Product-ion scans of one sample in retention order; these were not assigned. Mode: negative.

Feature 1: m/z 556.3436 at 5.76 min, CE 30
5-30%: [556.2687 / 556.2883]
30-100%: [556.3270 / 556.3530]

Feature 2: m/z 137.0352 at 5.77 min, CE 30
30-100%: [93.0467]

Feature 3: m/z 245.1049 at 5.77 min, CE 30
30-100%: [59.0155]

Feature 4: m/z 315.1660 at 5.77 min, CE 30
5-30%: [217.0072 / 248.9736]
30-100%: [74.0245 / 118.0540 / 255.2287]

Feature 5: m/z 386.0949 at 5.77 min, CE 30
30-100%: [61.9881]

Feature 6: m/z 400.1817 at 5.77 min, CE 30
30-100%: [312.1624]

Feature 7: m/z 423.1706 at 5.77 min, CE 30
5-30%: [145.0545]
30-100%: [128.0360 / 157.0663]

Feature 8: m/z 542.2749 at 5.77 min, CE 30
30-100%: [542.2489 / 542.3322]

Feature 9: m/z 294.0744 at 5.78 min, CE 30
30-100%: [66.0012 / 109.0287]

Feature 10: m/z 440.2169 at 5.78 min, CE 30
0-5%: [167.0942]
5-30%: [167.0826 / 225.0958]
30-100%: [149.0724 / 243.0981]

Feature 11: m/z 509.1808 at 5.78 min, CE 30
0-5%: [185.0928]
5-30%: [167.0851 / 265.0865 / 491.1600]
30-100%: [149.0731 / 243.0983 / 509.1811]

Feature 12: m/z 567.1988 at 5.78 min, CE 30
5-30%: [149.0738]
30-100%: [243.0990]

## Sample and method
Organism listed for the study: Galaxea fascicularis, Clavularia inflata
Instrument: ABI Sciex 6600 TripleTOF
Preparation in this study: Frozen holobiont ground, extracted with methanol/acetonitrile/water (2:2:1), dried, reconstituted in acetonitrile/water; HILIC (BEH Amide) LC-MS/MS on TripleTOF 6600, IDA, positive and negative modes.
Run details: method: HILIC, negative mode; time: 72 h; treatment: heat stress (33 °C); material: whole coral holobiont; chromatography: HILIC; ACQUITY UPLC BEH Amide (100 x 2.1mm,1.7um)
Study: Lineage-Specific Thermal Tolerance Mechanisms in Stony and Soft Corals: Insights from Photophysiology and Metabolomics
